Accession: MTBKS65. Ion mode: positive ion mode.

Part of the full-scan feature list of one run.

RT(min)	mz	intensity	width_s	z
13.58	380.041	6.6e3	37	-
13.58	198.185	5.9e3	11	-
13.63	222.037	7.1e3	42	-
13.66	1102.620	6.8e3	26	-
13.66	189.019	5.6e3	25	-
13.66	540.593	5.5e3	46	-
13.69	162.569	1.3e4	13	-
13.69	324.207	1.1e4	20	-
13.69	811.876	6.3e3	51	-
13.72	162.570	2.1e4	8	-
13.72	162.568	2.0e4	8	-
13.72	320.133	1.7e4	8	-
13.72	274.006	1.3e4	13	-
13.72	611.264	6.1e3	25	-
13.76	551.351	1.8e4	98	-
13.76	328.159	1.7e4	11	-
13.76	195.087	1.5e4	22	-
13.76	1495.760	1.3e4	51	-
13.79	641.269	1.3e4	17	-
13.79	391.284	1.2e4	100	-
13.79	294.264	1.0e4	58	-
13.79	610.295	9.6e3	48	-
13.82	811.401	2.3e4	55	-
13.82	541.280	1.3e4	25	-
13.82	1119.646	8.7e3	118	-
13.82	172.133	6.9e3	21	-
13.82	810.452	6.5e3	11	-
13.87	224.185	1.8e4	76	-
13.87	328.087	8.9e3	11	-
13.87	304.645	5.8e3	83	-
13.94	195.087	1.4e4	18	-
13.98	274.006	1.2e4	8	-
13.98	198.185	9.4e3	31	-
13.98	308.000	7.7e3	19	-
14.01	308.269	1.1e4	33	-
14.05	249.206	1.8e4	18	-
14.05	810.436	1.4e4	49	-
14.05	539.631	1.4e4	18	-
14.05	143.118	1.3e4	13	-
14.05	309.997	8.2e3	55	-
14.05	540.593	6.7e3	20	-
14.10	226.071	2.2e4	9	-
14.10	359.753	1.6e4	27	-
14.10	380.036	9.5e3	39	-
14.10	359.740	8.3e3	29	-
14.10	117.590	6.7e3	53	-
14.13	236.184	3.1e4	9	-
14.13	207.159	7.1e3	16	-
14.13	226.069	6.8e3	9	-
14.17	267.097	3.5e4	16	-
14.17	1101.620	1.1e4	27	-
14.20	489.160	2.9e4	19	1
14.20	359.750	1.2e4	30	-
14.23	578.310	4.3e3	17	-
14.27	320.134	2.3e4	13	-
14.27	474.104	2.1e4	9	-
14.27	1124.679	2.0e4	29	-
14.27	224.185	1.2e4	33	-
14.27	269.814	1.1e4	32	-
14.27	376.046	1.0e4	85	-
14.27	199.029	6.8e3	29	-
14.32	381.035	1.9e4	53	-
14.32	195.087	1.6e4	35	-
14.36	249.206	1.6e4	41	-
14.36	469.339	7.1e3	15	-
14.39	551.853	1.7e4	16	-
14.39	405.208	6.2e3	15	-
14.42	337.160	2.9e4	15	-
14.42	235.183	2.5e4	8	-
14.42	189.017	9.6e3	88	-
14.46	541.281	1.1e4	22	-
14.46	377.032	1.0e4	75	-
14.49	143.118	1.4e4	33	-
14.49	611.264	5.1e3	13	-
14.54	224.185	1.5e4	13	-
14.54	1118.644	1.2e4	122	-
14.57	385.106	2.8e4	17	-
14.65	1495.763	3.1e4	15	-
14.65	610.273	2.7e4	60	-
14.65	337.212	2.0e4	10	-
14.65	311.138	1.8e4	9	-
14.65	1101.738	1.3e4	17	-
14.69	207.115	3.4e4	10	-
14.69	167.089	3.1e4	10	-
14.69	684.249	2.7e4	7	-
14.69	236.182	1.8e4	23	-
14.71	473.198	3.4e4	10	-
14.71	810.954	8.4e3	61	-
14.77	825.141	2.5e4	8	-
14.77	381.035	1.7e4	23	-
14.77	189.015	1.0e4	22	-
14.83	304.646	8.3e3	21	-
14.88	429.132	3.6e4	12	-
14.88	499.116	3.5e4	9	-
14.88	560.008	3.2e4	9	-
14.88	482.075	3.1e4	12	-
14.88	482.083	2.5e4	12	-
14.88	465.063	2.2e4	11	-
14.88	559.000	1.8e4	9	-
14.88	385.097	1.7e4	11	-
